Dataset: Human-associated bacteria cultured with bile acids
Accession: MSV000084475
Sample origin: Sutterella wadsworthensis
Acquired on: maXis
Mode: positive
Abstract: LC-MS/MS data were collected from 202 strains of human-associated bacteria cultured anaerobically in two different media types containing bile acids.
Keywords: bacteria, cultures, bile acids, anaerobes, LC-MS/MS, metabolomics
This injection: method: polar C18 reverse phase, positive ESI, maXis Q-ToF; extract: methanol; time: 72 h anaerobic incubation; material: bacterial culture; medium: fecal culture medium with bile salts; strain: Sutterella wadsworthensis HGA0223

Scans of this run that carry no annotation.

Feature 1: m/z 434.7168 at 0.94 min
86.0593 (100) 427.2432 (84) 152.0587 (64) 197.1046 (57) 171.0770 (53) 313.1571 (52) 428.2470 (48) 141.1033 (46) 129.1004 (40) 244.1304 (38) 155.0828 (32) 361.6827 (32) 214.1390 (32) 240.1370 (31) 110.0694 (31) 147.0749 (27) 419.1851 (27) 286.1408 (26) 172.0786 (25) 84.0797 (25) 153.0586 (25) 169.0971 (23) 131.0799 (22) 283.1413 (22) 302.1222 (22) 170.0833 (21) 198.1063 (21) 340.1684 (20) 105.0674 (20) 175.0818 (20) 173.1376 (19) 352.6611 (19) 188.1067 (19) 310.1423 (19) 399.2450 (19) 127.0462 (18)

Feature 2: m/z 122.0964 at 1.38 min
105.0702 (100) 79.0534 (54) 77.0400 (40) 103.0553 (36) 105.0458 (23) 78.0439 (12) 106.0737 (12) 95.0470 (11) 104.0584 (10) 96.9958 (8) 80.0563 (6) 93.0681 (6) 90.9482 (6) 99.9512 (6) 107.0790 (6) 81.0297 (5) 97.9942 (5) 109.9426 (4) 91.0523 (4)

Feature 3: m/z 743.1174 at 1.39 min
622.0291 (100) 105.0685 (25) 122.0957 (24) 623.0269 (14) 189.0867 (10) 540.0054 (8) 624.0208 (8) 280.1298 (8) 482.0243 (8) 360.9855 (7) 187.0550 (7) 619.2360 (7) 421.1160 (7) 541.0208 (7) 268.9724 (7) 629.0329 (7) 468.2621 (7) 478.0135 (6) 469.2018 (6) 648.2723 (6) 228.1018 (6) 320.1514 (6) 127.0957 (6) 280.0784 (6) 564.3055 (6) 250.0844 (6) 578.9193 (6) 364.0812 (5) 487.2414 (5) 557.5285 (5) 249.1503 (5) 642.2742 (5) 425.2122 (5) 223.0805 (5) 395.1767 (5) 475.9926 (5)

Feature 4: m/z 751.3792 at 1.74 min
244.1701 (100) 535.9133 (84) 145.0456 (70) 550.2040 (63) 376.0622 (61) 302.8898 (55) 469.2752 (55) 199.0841 (54) 380.1534 (54) 489.5377 (54) 747.8528 (53) 470.0304 (52) 696.3958 (52) 718.3091 (52) 471.2837 (51) 346.1220 (49) 438.1936 (48) 129.1016 (47) 542.0168 (47) 597.3490 (47) 396.1252 (45) 549.1345 (45) 667.9728 (45) 267.0639 (43) 253.1144 (42) 609.3210 (42) 283.1081 (41) 297.0630 (41) 301.1803 (41) 249.1290 (40) 287.0745 (40) 302.1980 (40) 187.1339 (39) 266.1721 (39) 321.0987 (39) 436.2244 (39)

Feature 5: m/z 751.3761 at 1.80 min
751.3776 (100) 127.0858 (26) 301.1836 (25) 352.1638 (18) 380.1627 (15) 227.1559 (11) 517.1152 (11) 211.0751 (11) 625.0303 (11) 538.6597 (10) 128.0898 (10) 508.2165 (10) 451.2029 (9) 526.2935 (9) 110.0574 (9) 544.8195 (9) 372.2330 (9) 504.9292 (9) 588.1820 (9) 514.0391 (8) 303.1872 (8) 738.2659 (8) 622.0450 (8) 501.2592 (8) 302.1883 (7) 691.9362 (7) 238.0697 (7) 279.0929 (7) 646.1366 (7) 692.6346 (7) 220.1116 (7) 531.9340 (7) 167.0827 (7) 244.1578 (7) 316.1128 (7) 551.3125 (7)

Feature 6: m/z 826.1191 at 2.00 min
622.0280 (100) 188.0701 (29) 205.0982 (16) 623.0291 (14) 146.0608 (8) 189.0771 (4) 280.1211 (4) 144.0775 (2)

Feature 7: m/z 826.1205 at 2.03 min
622.0306 (100) 188.0699 (27) 623.0309 (22) 205.0982 (15) 146.0597 (4) 189.0717 (4) 624.0270 (4)

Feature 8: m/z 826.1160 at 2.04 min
622.0281 (100) 188.0713 (32) 623.0321 (13) 205.0981 (10) 189.0726 (6) 206.1008 (3) 540.0045 (2) 146.0601 (2)

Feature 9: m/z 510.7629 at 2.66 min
188.0715 (100) 159.0920 (48) 211.1448 (31) 120.0810 (31) 205.0964 (30) 318.1839 (29) 86.0975 (23) 129.1009 (21) 185.0941 (20) 183.1492 (18) 245.1227 (15) 415.2309 (14) 84.0796 (13) 352.1741 (13) 215.1396 (12) 356.1959 (11) 212.1027 (11) 189.0806 (11) 388.2494 (11) 166.0788 (11) 399.2326 (9) 182.0668 (9) 241.1291 (9) 229.1573 (9) 190.0761 (9) 475.2605 (9) 281.1352 (9) 425.2061 (9) 374.2046 (8) 192.1054 (8) 338.1715 (8) 207.1066 (8) 237.0966 (8) 473.7776 (8) 268.0970 (8) 358.2544 (8)

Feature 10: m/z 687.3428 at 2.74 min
120.0807 (100) 219.1499 (84) 247.1460 (56) 169.0957 (47) 217.1356 (34) 273.1154 (27) 318.1825 (24) 229.1545 (20) 251.1550 (17) 227.1049 (16) 220.1533 (14) 129.1051 (14) 228.1361 (12) 248.1456 (12) 255.1077 (11) 402.1721 (11) 141.1007 (11) 256.0899 (11) 156.0797 (11) 181.0956 (10) 323.0824 (10) 228.1015 (10) 199.1047 (9) 464.2392 (9) 536.7799 (9) 218.1446 (9) 286.1364 (9) 291.1749 (9) 393.0843 (9) 364.1874 (9) 317.1523 (8) 316.1680 (8) 433.1778 (8) 523.9486 (8) 240.1308 (8) 332.1358 (8)

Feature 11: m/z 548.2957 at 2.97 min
120.0795 (100) 295.1443 (32) 218.1411 (30) 129.1023 (27) 230.1163 (19) 217.1313 (17) 465.2487 (17) 169.0960 (15) 227.1039 (15) 467.7570 (15) 219.1465 (14) 387.2456 (12) 417.2225 (12) 373.1756 (12) 255.0941 (11) 271.1399 (11) 316.1693 (11) 473.8334 (11) 159.0976 (10) 267.1435 (10) 199.1055 (10) 231.1111 (10) 461.2727 (10) 471.2207 (10) 486.2333 (10) 541.2804 (10) 319.2015 (9) 418.0167 (9) 449.5507 (9) 365.2206 (9) 185.1167 (9) 245.1301 (9) 214.1258 (9) 247.0305 (9) 337.2158 (9) 361.8864 (9)

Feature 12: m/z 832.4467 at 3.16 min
832.4427 (100) 644.0057 (31) 86.0967 (24) 230.1176 (24) 102.0539 (19) 110.0754 (18) 227.1053 (17) 822.8569 (15) 746.3259 (14) 120.0799 (14) 765.0323 (14) 157.1016 (13) 213.0874 (13) 284.1367 (13) 622.0504 (13) 759.4172 (12) 526.2692 (12) 557.3658 (12) 829.0416 (12) 525.7737 (12) 532.3156 (11) 131.0526 (11) 263.1099 (10) 521.7295 (10) 756.3463 (10) 235.1457 (10) 570.6352 (10) 607.7914 (10) 734.1156 (10) 736.5236 (10) 772.2552 (10) 338.8836 (10) 659.7797 (10) 410.2704 (10) 506.3123 (10) 705.3077 (10)

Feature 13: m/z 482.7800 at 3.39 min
385.0493 (100) 339.2001 (38) 311.0830 (36) 367.0383 (25) 463.2011 (23) 183.1475 (17) 435.0393 (16) 110.0726 (13) 436.0047 (13) 230.0443 (13) 136.0413 (12) 273.1402 (12) 187.1433 (11) 193.1436 (11) 155.1283 (11) 165.0584 (11) 199.1789 (11) 336.2513 (11) 434.0305 (11) 349.0406 (11) 386.0393 (11) 449.9984 (10) 280.9842 (10) 182.0843 (10) 221.9110 (10) 333.0890 (10) 234.0765 (9) 302.9891 (9) 457.9951 (9) 412.2440 (9) 314.2147 (9) 200.1064 (9) 307.8457 (9) 226.8611 (9) 255.0877 (9) 372.8052 (9)

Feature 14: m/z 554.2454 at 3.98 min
554.2469 (100) 536.2428 (9) 537.2459 (6) 518.2266 (4) 500.2171 (3) 484.2551 (2) 444.5450 (2) 250.9378 (2) 187.1500 (2) 191.1245 (2) 462.4781 (2) 511.3166 (2) 430.2235 (2) 491.7574 (2) 288.9180 (2) 226.9550 (1) 413.2612 (1) 482.2235 (1) 489.5751 (1) 136.0750 (1) 450.9805 (1) 536.8251 (1) 449.1801 (1) 479.2173 (1) 140.0693 (1) 265.1552 (1) 378.9777 (1) 501.2136 (1) 430.9948 (1) 539.2222 (1) 552.2267 (1) 273.0785 (1) 385.1230 (1) 469.2436 (1) 472.9174 (1) 424.8700 (1)

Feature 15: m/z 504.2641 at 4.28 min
504.2608 (100) 199.1824 (9) 380.1866 (9) 110.0723 (9) 143.0843 (9) 502.3026 (9) 287.1624 (8) 209.0226 (8) 384.1804 (8) 486.2514 (8) 378.8516 (8) 441.2624 (8) 204.8614 (8) 292.0142 (8) 317.3603 (7) 352.0073 (7) 80.9459 (7) 235.0560 (7) 432.9963 (7) 469.2479 (7) 486.7135 (6) 309.9804 (6) 181.1582 (6) 276.9326 (6) 461.2083 (6) 164.9293 (5) 301.0998 (5) 383.4032 (5) 388.0315 (5) 424.9588 (5) 186.9088 (5) 326.0850 (5) 438.2224 (4) 355.9053 (4) 276.8386 (4)

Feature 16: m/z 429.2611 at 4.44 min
429.2625 (100) 372.8886 (9) 166.0843 (9) 265.1326 (8) 90.9801 (7) 80.9461 (7) 214.9175 (7) 427.2010 (6) 140.0734 (6) 145.0496 (6) 292.9535 (6) 140.0010 (6) 353.2427 (6) 427.2375 (5) 355.1374 (5) 86.0951 (5) 411.2520 (5) 361.0171 (3)

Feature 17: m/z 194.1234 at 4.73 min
135.0443 (100) 107.0485 (56) 136.0484 (15) 148.0786 (8) 161.0096 (7) 149.1036 (7) 184.9415 (6) 169.1293 (6) 84.0443 (6) 90.9032 (6) 108.0505 (6) 168.9357 (5) 84.9588 (4) 180.9112 (4)

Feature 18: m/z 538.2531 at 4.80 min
538.2509 (100) 502.2340 (40) 520.2334 (24) 190.9316 (16) 307.2415 (14) 296.1987 (11) 219.1105 (11) 239.0332 (11) 521.2468 (10) 279.9539 (9) 128.9547 (9) 355.1707 (9) 403.2381 (9) 462.5288 (9) 106.9683 (9) 161.0252 (9) 340.8528 (9) 308.1147 (8) 478.2026 (7) 292.9425 (7) 484.6660 (6) 352.8148 (6) 510.0938 (6) 178.8702 (6) 158.9637 (5)

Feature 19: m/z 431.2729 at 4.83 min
431.2775 (100) 429.2695 (10) 80.9483 (10) 166.9453 (7) 345.1517 (6) 157.0986 (6) 318.2430 (6) 245.9360 (6) 178.9380 (6) 342.9767 (5) 293.0036 (5) 90.9762 (5) 134.0970 (5) 165.0888 (5) 353.7360 (5) 246.0685 (5) 423.5097 (5) 296.9524 (4) 84.9600 (4) 312.9755 (4) 182.9171 (3) 205.8638 (3)

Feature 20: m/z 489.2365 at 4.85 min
465.2539 (100) 431.2818 (84) 80.9476 (80) 453.2512 (52) 447.2469 (45) 433.2298 (36) 209.1347 (23) 432.2768 (22) 82.9438 (21) 356.2622 (20) 471.2924 (18) 433.2796 (18) 466.2502 (16) 411.2218 (15) 448.2453 (15) 454.2585 (14) 350.9996 (14) 407.4402 (13) 415.2170 (13) 451.2386 (13) 207.1337 (13) 456.2527 (13) 457.2474 (13) 420.2343 (12) 467.2864 (12) 152.8518 (12) 291.2096 (12) 147.1161 (11) 337.2352 (11) 403.7244 (11) 355.2695 (11) 446.8296 (11) 269.0178 (11) 189.1279 (10) 303.1307 (10) 393.2039 (10)

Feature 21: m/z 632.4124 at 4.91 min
355.2629 (100) 465.2541 (30) 356.2661 (28) 373.2737 (21) 431.2764 (18) 447.2427 (15) 466.2530 (6) 483.2668 (5) 374.2788 (4) 357.2683 (4) 429.2331 (4) 432.2819 (3) 437.2753 (3) 428.2728 (3) 337.2528 (3) 448.2477 (3) 410.2607 (3) 313.2195 (2) 467.2565 (2)

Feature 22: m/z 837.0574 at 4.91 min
431.2775 (100) 432.2811 (21) 449.2878 (7) 373.2743 (5) 355.2639 (4) 433.2837 (2)

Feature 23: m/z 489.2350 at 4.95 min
431.2797 (100) 447.2391 (77) 80.9482 (65) 465.2560 (61) 453.2498 (41) 82.9444 (28) 433.2344 (24) 429.2231 (24) 215.1817 (19) 483.2703 (19) 448.2355 (19) 432.2776 (18) 355.2667 (17) 227.1452 (17) 454.2658 (15) 466.2446 (14) 161.1295 (14) 411.2248 (13) 213.1654 (12) 209.1389 (12) 489.2287 (11) 240.2002 (11) 469.7880 (11) 131.0868 (11) 432.2433 (10) 295.2092 (9) 469.2395 (9) 94.0774 (9) 206.0953 (9) 357.6706 (9) 321.1570 (8) 312.1659 (8) 435.2599 (8) 227.1806 (7) 319.2440 (7) 472.2619 (7)

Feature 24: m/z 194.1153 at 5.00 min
107.0492 (100) 135.0456 (52) 82.0638 (10) 154.9401 (9) 123.9608 (8) 151.9319 (8) 172.9512 (8) 165.9909 (7) 194.1144 (7) 146.0925 (6) 108.0510 (6) 143.9750 (6) 121.0495 (6) 133.9814 (6) 134.9990 (5)

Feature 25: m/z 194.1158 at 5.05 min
107.0490 (100) 135.0436 (88) 144.9580 (11) 136.0475 (11) 90.9578 (9) 95.0187 (8) 190.9309 (6) 194.1119 (5)

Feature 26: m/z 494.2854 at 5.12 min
494.2836 (100) 90.9769 (19) 465.2572 (12) 80.0600 (12) 476.3102 (11) 214.9229 (10) 226.8480 (10) 252.0032 (10) 349.1960 (10) 424.0107 (9) 344.1621 (8) 284.8712 (8) 262.8825 (7) 359.2446 (7) 406.1529 (7) 174.9406 (7) 194.9546 (7) 120.1383 (7) 143.1147 (7) 363.6765 (7) 436.2602 (7) 476.2718 (7) 380.1066 (7) 82.9460 (6) 450.0868 (6) 236.8280 (6) 422.7730 (6) 302.8893 (6) 492.2599 (6) 458.2681 (6) 366.8909 (5) 326.8229 (5) 390.1544 (5) 477.2693 (5)

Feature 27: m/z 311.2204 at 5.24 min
311.2222 (100) 188.9199 (12) 120.9784 (11) 150.9696 (10) 179.0779 (10) 187.9318 (10) 221.1147 (9) 242.0542 (9) 266.2591 (9) 309.1414 (9) 209.1285 (9) 234.0712 (8) 128.0336 (8) 261.1406 (7) 133.0142 (7) 164.9211 (7) 200.9256 (7) 295.1892 (7) 224.1150 (7) 226.9012 (6) 283.8877 (5) 249.1438 (4)

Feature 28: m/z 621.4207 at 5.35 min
540.0044 (100) 477.9904 (47) 558.0226 (26) 393.9698 (22) 413.9766 (18) 455.9833 (17) 475.9955 (17) 331.9530 (13) 309.9480 (13) 541.0167 (12) 494.0037 (11) 289.9453 (7) 415.9728 (7) 349.9658 (7) 354.9330 (7) 188.0082 (6) 274.9316 (6) 102.9726 (6) 270.0019 (6) 228.9651 (5) 288.9297 (5) 351.9513 (5) 373.9659 (5) 478.9860 (5) 267.9446 (5) 290.9272 (5) 212.9216 (5) 311.9468 (5) 269.9419 (5) 291.9438 (5) 349.1143 (5) 431.0024 (5) 541.9978 (5) 435.9782 (4) 292.9090 (4) 245.9391 (4)

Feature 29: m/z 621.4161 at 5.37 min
540.0057 (100) 477.9865 (45) 558.0172 (31) 475.9967 (25) 393.9699 (25) 415.9738 (25) 455.9908 (21) 331.9537 (16) 269.9355 (13) 413.9738 (12) 287.9452 (11) 621.4164 (11) 411.9881 (11) 290.9313 (9) 457.9837 (9) 351.9574 (8) 540.9988 (8) 274.9298 (8) 479.9928 (7) 270.9229 (7) 352.9301 (5) 475.9314 (5) 395.9703 (5) 373.9674 (5) 559.0144 (5) 210.9196 (5) 434.9885 (5) 519.9850 (5) 224.9805 (4) 352.9628 (4) 472.9202 (4) 248.9177 (4) 495.9962 (4) 125.9924 (4) 204.9135 (4) 327.9460 (4)

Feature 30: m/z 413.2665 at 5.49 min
413.2707 (100) 119.0844 (18) 256.9246 (12) 200.9343 (12) 264.2586 (11) 311.1486 (10) 149.1310 (10) 358.8013 (10) 404.8545 (10) 228.9143 (9) 166.9436 (9) 272.9356 (9) 272.8341 (9) 331.0508 (9) 346.8398 (8) 408.1345 (7) 276.9998 (7) 86.0945 (6) 298.8370 (5) 316.8448 (5) 333.9431 (5)

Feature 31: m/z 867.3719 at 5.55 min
453.1677 (100) 454.1698 (31) 455.1692 (14) 356.9158 (2)

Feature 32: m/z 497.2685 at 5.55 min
437.1949 (100) 83.0600 (31) 438.2020 (30) 143.0052 (26) 365.0960 (17) 124.9883 (11) 249.0915 (8) 239.0150 (7) 136.9254 (6) 207.0513 (6) 172.9453 (6) 246.9230 (6) 201.0552 (6) 337.8897 (6) 198.9386 (6) 439.1890 (5) 453.1625 (5) 291.0619 (5) 277.0771 (5) 437.1222 (5) 90.9734 (5) 84.9079 (5) 161.0098 (5) 206.9290 (5) 368.9876 (5) 313.1006 (5) 316.8535 (5) 371.1900 (5) 334.9315 (4) 495.2260 (4) 317.8264 (4) 454.1466 (4) 251.0522 (4) 317.1279 (4) 471.1769 (3) 287.2121 (3)

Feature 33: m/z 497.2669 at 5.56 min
437.1955 (100) 83.0600 (32) 438.1889 (25) 90.9748 (16) 124.9908 (15) 98.9755 (13) 440.2000 (11) 99.0437 (11) 277.0667 (10) 316.1044 (10) 205.0373 (10) 362.9985 (10) 439.2002 (9) 185.0126 (8) 232.9192 (8) 300.9298 (8) 296.9724 (8) 295.1219 (7) 303.0152 (7) 339.0303 (7) 359.9723 (7) 203.0273 (7) 453.2551 (7) 84.0611 (7) 226.9487 (7) 129.1332 (6) 263.1203 (6) 280.3009 (6) 444.8322 (6) 152.9899 (5) 318.9819 (5) 472.2751 (5) 265.0781 (5) 320.9030 (5) 374.8467 (5) 324.9453 (5)

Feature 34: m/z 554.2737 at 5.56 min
140.0673 (100) 437.1893 (45) 128.9539 (20) 141.0746 (16) 90.9761 (13) 158.9517 (12) 320.8799 (12) 288.9225 (11) 188.9156 (11) 404.9402 (11) 414.9727 (11) 365.0904 (10) 472.8964 (10) 121.0636 (9) 357.9004 (9) 129.1042 (9) 452.8351 (9) 347.1844 (8) 486.0414 (8) 137.0188 (8) 389.1032 (8) 511.3058 (8) 220.9048 (8) 80.9443 (7) 377.0125 (7) 396.8905 (7) 282.9042 (7) 468.9870 (7) 474.7430 (7) 444.8322 (6) 448.2454 (6) 442.8333 (5) 511.1129 (5)

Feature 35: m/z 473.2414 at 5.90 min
80.9473 (100) 437.2617 (23) 438.2674 (21) 431.2516 (19) 456.2713 (15) 395.2294 (15) 415.2825 (14) 467.2690 (14) 337.1836 (12) 413.2631 (10) 416.2844 (8) 433.2859 (8) 107.0458 (8) 449.2521 (7) 417.2219 (7) 184.9532 (7) 431.3047 (7) 439.2862 (7) 337.2367 (6) 369.0454 (6) 417.2924 (6) 436.1781 (6) 468.2724 (5) 414.1883 (4) 431.2113 (4)

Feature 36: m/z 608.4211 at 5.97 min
357.2798 (100) 358.2833 (25) 449.2559 (23) 467.2654 (17) 450.2615 (14) 431.2466 (9) 432.2492 (6) 412.2748 (6) 468.2714 (6) 243.2092 (5) 412.7759 (5) 339.2671 (5) 175.1427 (4) 247.1681 (4) 340.2741 (4) 429.2240 (4) 120.0799 (4) 415.2837 (4) 608.4241 (4) 359.2886 (4) 394.2707 (4) 229.2018 (3) 275.2056 (3) 195.1397 (3) 221.1582 (3) 421.7813 (3) 421.2678 (3) 205.1598 (3) 411.7636 (3) 177.1615 (3) 263.2044 (2) 249.1833 (2) 447.2547 (2) 413.2337 (2) 161.1340 (2)

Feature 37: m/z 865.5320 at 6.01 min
473.2406 (100) 475.2383 (22) 474.2481 (22) 437.2626 (18) 80.9495 (12) 476.2357 (8) 438.2626 (7) 573.2274 (6) 475.3399 (5) 435.2492 (5) 174.9590 (4) 357.2852 (4) 661.2073 (3) 576.1786 (3) 86.0961 (3) 336.9203 (3) 683.1694 (3) 479.2578 (3) 453.3029 (3) 495.2240 (3) 431.1924 (3) 478.2368 (3) 474.1938 (3) 239.1537 (3) 588.3024 (3) 862.5125 (3) 574.2578 (2) 771.2024 (2) 280.0296 (2) 415.3086 (2) 520.5144 (2) 632.2179 (2) 634.7958 (2) 318.8633 (2) 324.2166 (2) 439.2542 (2)

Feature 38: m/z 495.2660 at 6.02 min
437.2640 (100) 397.2693 (16) 438.2684 (15) 161.1393 (14) 431.2397 (12) 241.0141 (11) 247.1698 (11) 431.1870 (11) 171.1099 (11) 106.0470 (11) 430.2119 (10) 220.9422 (10) 100.9568 (10) 118.0603 (10) 253.1022 (10) 261.1873 (10) 155.0784 (9) 176.0310 (9) 467.2744 (9) 413.1948 (8) 413.2400 (8) 410.8820 (7) 197.1375 (7) 468.2788 (7) 415.2773 (6) 455.2684 (6) 449.2578 (6) 419.1698 (6) 432.1824 (6) 181.1172 (5) 397.3570 (5) 411.1969 (5)

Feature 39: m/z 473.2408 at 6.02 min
80.9479 (100) 437.2682 (73) 82.9451 (42) 415.2816 (41) 449.2578 (37) 467.2637 (28) 432.2489 (23) 473.2452 (20) 431.2460 (17) 438.2626 (15) 235.0721 (12) 413.2416 (11) 433.3064 (11) 450.2548 (11) 81.0726 (11) 447.2537 (10) 412.0744 (9) 277.1174 (9) 416.2862 (9) 468.2729 (9) 303.1311 (8) 395.2193 (8) 149.0992 (8) 418.7573 (8) 439.2639 (7) 158.9623 (7) 335.1530 (7) 370.1285 (6) 104.1112 (6) 185.0832 (5) 441.0811 (4)

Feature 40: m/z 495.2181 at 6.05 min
437.2616 (100) 438.2697 (37) 455.2749 (14) 439.2634 (11) 421.1833 (11) 415.2537 (10) 381.1961 (10) 227.1018 (10) 276.1568 (9) 252.8777 (9) 437.1816 (8) 413.2673 (8) 214.9947 (8) 266.8940 (8) 271.9006 (8) 258.9972 (7) 450.2682 (7) 479.2124 (7) 307.8316 (7) 116.9909 (7) 359.1321 (7) 240.9111 (7) 375.0992 (7) 156.9769 (6) 179.0637 (6) 432.2047 (6) 482.7671 (6) 436.8379 (5) 215.1812 (5) 433.2666 (5) 187.0751 (4)
